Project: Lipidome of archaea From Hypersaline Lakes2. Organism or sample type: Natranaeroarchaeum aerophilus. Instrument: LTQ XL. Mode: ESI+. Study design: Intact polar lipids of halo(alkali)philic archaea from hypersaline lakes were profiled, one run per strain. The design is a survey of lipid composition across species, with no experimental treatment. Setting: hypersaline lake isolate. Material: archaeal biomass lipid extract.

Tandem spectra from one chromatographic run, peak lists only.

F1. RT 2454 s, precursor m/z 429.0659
mz,intensity
234.9896,47
336.2014,11
338.1909,13
366.0094,9
382.1382,19
383.9433,100
385.1109,18
408.9140,5
411.1273,16
411.9304,25
412.9854,3
427.1269,3

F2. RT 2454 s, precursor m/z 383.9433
mz,intensity
336.1494,15
338.1215,100
339.1764,13

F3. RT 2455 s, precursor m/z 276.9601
mz,intensity
198.9845,9
217.0070,100
231.1901,4
259.0385,19

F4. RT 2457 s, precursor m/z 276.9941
mz,intensity
199.0739,5
216.8938,100
221.1062,7
259.0045,17

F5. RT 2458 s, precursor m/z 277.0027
mz,intensity
198.9523,4
216.9905,100
230.9931,3
258.9987,11

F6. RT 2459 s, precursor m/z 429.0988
mz,intensity
234.9930,51
336.2513,11
338.1405,14
366.0479,9
381.4267,3
382.1620,18
383.9641,100
385.1547,16
408.9427,4
409.9987,3
411.0264,15
411.8802,24

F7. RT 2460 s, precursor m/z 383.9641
mz,intensity
336.1812,15
337.4560,8
338.1510,100
339.1452,17

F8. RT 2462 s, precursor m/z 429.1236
mz,intensity
234.9325,51
336.2127,11
338.1940,13
366.0360,8
382.0334,17
383.0222,7
384.0439,100
385.0594,16
409.0817,5
410.0833,3
411.0010,13
411.9255,31
413.0403,4
427.1236,3

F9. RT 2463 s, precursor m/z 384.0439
mz,intensity
336.1529,13
338.1362,100
339.2321,17

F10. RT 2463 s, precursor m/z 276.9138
mz,intensity
94.9462,7
198.9860,15
215.0434,10
217.0140,100
234.9523,6

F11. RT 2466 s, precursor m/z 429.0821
mz,intensity
234.9990,56
336.2577,9
338.1751,12
366.2033,7
382.1429,17
383.9236,100
385.0623,20
408.9273,5
410.0764,5
411.0828,17
411.8971,24

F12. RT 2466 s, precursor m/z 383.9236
mz,intensity
336.1783,17
337.4189,8
338.1393,100
339.2240,15

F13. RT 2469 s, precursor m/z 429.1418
mz,intensity
235.0131,66
336.1793,10
338.1963,13
339.1660,4
366.0886,9
382.1187,19
383.3624,15
384.0266,100
385.0915,21
408.9384,5
410.2553,7
411.0871,13
411.8686,30
413.0701,4
427.0915,3

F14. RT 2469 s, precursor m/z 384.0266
mz,intensity
336.1790,15
338.1472,100
339.1270,16

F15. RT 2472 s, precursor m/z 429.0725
mz,intensity
234.9598,52
336.1178,10
338.1895,14
366.0551,9
382.0322,20
383.9258,100
385.0041,17
408.9073,6
409.9569,4
410.9457,12
411.7603,27
412.9669,3
427.0329,3

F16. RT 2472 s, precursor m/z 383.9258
mz,intensity
336.1907,13
338.1246,100
339.2160,11

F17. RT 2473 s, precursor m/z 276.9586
mz,intensity
197.0447,3
199.0652,8
217.0542,100
230.7762,4
259.1312,15

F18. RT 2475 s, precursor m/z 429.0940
mz,intensity
234.9492,65
336.1540,13
337.2554,4
338.2049,16
366.1461,10
382.0222,25
383.3966,22
384.0455,100
385.0570,21
408.8467,7
409.9954,5
411.0213,16
411.7908,32
427.0732,4

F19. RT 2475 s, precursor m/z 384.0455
mz,intensity
336.1057,13
337.1078,4
338.2116,100
339.1927,14

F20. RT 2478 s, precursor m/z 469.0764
mz,intensity
248.9153,89
249.9906,14
251.0073,12
283.0680,8
293.1122,7
338.2421,7
384.0599,100
385.1435,22
396.8708,4
411.1193,8
421.7960,9
430.9226,14
432.0383,11
432.7491,8
433.8386,5
448.9833,22
450.0982,17
450.9603,53
451.9634,16
453.0513,13
460.5453,5
467.1307,21

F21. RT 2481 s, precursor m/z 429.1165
mz,intensity
234.9669,66
336.1909,11
338.1848,15
366.0296,9
382.0938,20
383.3490,16
384.0222,100
385.1093,19
408.9521,5
410.0394,4
411.0934,21
411.9237,27
413.0552,3
426.9903,4

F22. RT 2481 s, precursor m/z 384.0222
mz,intensity
336.1280,13
337.1155,5
338.2481,100
339.2251,11

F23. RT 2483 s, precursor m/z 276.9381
mz,intensity
199.0729,11
217.0105,100
257.0078,7
259.0368,6

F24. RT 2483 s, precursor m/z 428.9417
mz,intensity
235.0503,50
336.1010,9
338.2150,13
366.1588,6
382.1102,18
383.9594,100
385.1115,12
408.8812,7
410.9605,12
411.7716,28

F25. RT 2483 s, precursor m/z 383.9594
mz,intensity
336.1908,15
337.2939,5
338.1791,100
339.2514,10

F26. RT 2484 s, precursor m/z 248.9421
mz,intensity
207.1835,10
229.0226,4
230.9514,100

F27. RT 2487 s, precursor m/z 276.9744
mz,intensity
199.0733,17
217.0451,100
259.2118,10

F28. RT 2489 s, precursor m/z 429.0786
mz,intensity
234.9124,53
336.1996,11
338.1884,11
366.0920,9
381.9625,19
383.9583,100
385.0832,17
408.9522,6
409.9074,4
411.0985,17
411.9316,22

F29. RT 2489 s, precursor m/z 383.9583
mz,intensity
336.2036,12
337.3142,7
338.1319,100
339.1815,14

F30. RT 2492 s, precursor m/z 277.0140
mz,intensity
199.0496,14
216.9864,100
231.0293,5
259.0097,17

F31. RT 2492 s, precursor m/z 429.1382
mz,intensity
234.9148,50
336.2066,9
337.1569,3
338.2124,13
366.0738,9
382.0382,15
384.0086,100
385.1062,16
408.9509,5
409.9603,3
411.1061,17
411.9603,24
413.0053,3

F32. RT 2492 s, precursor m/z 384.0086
mz,intensity
336.2471,13
337.2708,5
338.1683,100
339.2165,14

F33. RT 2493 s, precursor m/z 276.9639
mz,intensity
199.0435,16
216.9750,100
217.7755,8
258.9996,30

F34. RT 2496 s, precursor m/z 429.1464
mz,intensity
234.9369,66
336.2150,12
337.3267,4
338.2304,17
339.1439,3
366.0648,10
381.9595,22
383.4428,23
384.1204,100
385.1256,16
408.9027,7
409.9805,4
411.0088,18
411.8465,31
412.9109,3
426.9770,4

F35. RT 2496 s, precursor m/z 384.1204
mz,intensity
336.1513,12
337.2981,6
338.1978,100
339.2655,16

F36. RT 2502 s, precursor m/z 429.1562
mz,intensity
234.9854,58
336.2054,10
338.1535,12
366.1504,8
382.0766,18
383.9317,100
385.0831,18
408.9629,4
410.0433,3
411.1486,17
411.9630,18

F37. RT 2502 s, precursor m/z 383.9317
mz,intensity
336.1586,16
337.1669,4
338.1957,100
339.2661,13

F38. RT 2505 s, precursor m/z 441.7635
mz,intensity
217.0601,13
229.9173,42
291.0739,15
335.0221,25
352.0718,22
352.9164,23
356.1270,15
370.1106,8
370.9164,16
383.9346,13
388.3701,21
394.1176,16
395.0736,9
396.0415,13
405.4204,19
422.0314,23
423.0334,72
423.8618,83
424.9629,100
432.4630,14
433.2921,8
440.0999,15

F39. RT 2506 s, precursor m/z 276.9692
mz,intensity
198.8866,14
217.0361,100
231.1847,8
259.0197,13

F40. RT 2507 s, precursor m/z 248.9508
mz,intensity
150.8680,12
169.1414,4
191.1707,5
203.1659,6
212.9409,12
231.0844,100

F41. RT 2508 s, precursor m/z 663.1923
mz,intensity
551.0969,16
607.0929,100
608.1642,19

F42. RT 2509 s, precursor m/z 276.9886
mz,intensity
199.0064,9
217.0328,100
259.1301,11

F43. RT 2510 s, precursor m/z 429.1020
mz,intensity
234.9621,51
336.1058,10
337.2042,3
338.2372,12
366.1140,8
381.9241,18
383.9806,100
385.0914,14
408.8718,5
409.9633,3
411.0108,12
411.8542,25

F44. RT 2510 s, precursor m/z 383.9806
mz,intensity
336.1760,13
337.0667,3
338.2013,100
339.3155,12

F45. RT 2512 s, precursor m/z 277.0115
mz,intensity
217.0761,100
230.9863,3
258.9888,13

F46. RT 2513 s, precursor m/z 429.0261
mz,intensity
234.9797,64
336.1853,9
338.1723,13
366.0047,9
381.9790,21
383.1730,8
384.0437,100
385.1268,19
408.9921,8
410.0470,4
411.0750,19
411.9030,26
426.9832,3

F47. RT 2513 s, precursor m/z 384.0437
mz,intensity
336.1889,12
338.1167,100
339.2275,11

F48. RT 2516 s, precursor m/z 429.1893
mz,intensity
234.9904,60
336.1261,11
337.0811,3
338.2403,15
366.0804,8
381.4190,3
382.0642,15
383.1597,6
384.0792,100
385.1683,17
409.0130,3
411.0744,15
411.9070,28
427.0305,3

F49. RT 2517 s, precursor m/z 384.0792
mz,intensity
336.1950,12
338.1383,100
339.1880,16

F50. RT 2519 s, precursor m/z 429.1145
mz,intensity
234.9634,57
336.1832,8
338.2021,12
366.1999,6
382.0802,17
383.9863,100
385.0211,17
408.9572,4
411.0356,15
411.8365,25

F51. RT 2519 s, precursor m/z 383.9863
mz,intensity
336.1327,14
337.3246,5
338.2096,100
339.2063,13

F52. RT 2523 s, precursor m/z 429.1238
mz,intensity
234.9596,55
336.1950,10
338.1569,13
366.0002,7
381.4338,3
382.1369,17
383.9522,100
385.0504,18
408.9101,6
410.9753,12
411.8217,26

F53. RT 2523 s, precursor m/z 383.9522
mz,intensity
336.1711,12
338.1253,100
339.2011,14

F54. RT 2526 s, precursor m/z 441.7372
mz,intensity
216.8345,10
229.9468,53
291.0482,17
335.0040,20
350.1277,7
356.2155,11
357.0295,7
370.2840,16
383.8508,24
387.8712,7
388.7817,16
394.2490,26
396.0254,23
405.1181,9
405.8942,7
407.2699,10
422.1566,21
422.9845,84
423.9051,100
424.9288,99
425.9518,11
439.9472,16

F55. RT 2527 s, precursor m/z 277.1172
mz,intensity
198.9407,9
216.9268,100
259.0945,12

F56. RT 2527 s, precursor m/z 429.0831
mz,intensity
234.9805,65
336.2046,11
338.1510,14
366.0715,8
382.0865,14
383.1409,7
384.0705,100
385.0545,15
408.9623,6
411.0708,16
411.9307,22

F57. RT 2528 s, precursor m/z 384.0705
mz,intensity
336.1773,11
337.2675,4
338.1914,100
339.2229,13

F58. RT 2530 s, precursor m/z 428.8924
mz,intensity
234.9436,54
336.1921,8
338.2290,13
366.0898,8
382.0344,15
383.9647,100
384.9848,9
408.9059,8
409.9723,4
411.0656,13
411.8509,21

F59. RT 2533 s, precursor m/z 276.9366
mz,intensity
199.0102,5
217.0139,100
258.9236,11

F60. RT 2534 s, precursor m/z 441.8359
mz,intensity
230.0116,74
291.1058,17
335.0796,14
351.6996,9
356.0946,11
370.6617,18
380.8936,9
384.1288,14
388.2988,31
394.2328,11
394.9982,8
395.9630,16
397.1289,10
405.0887,12
406.3619,21
406.9954,13
422.0160,24
422.9866,58
423.9032,85
424.8925,100
426.0148,11
440.1242,20
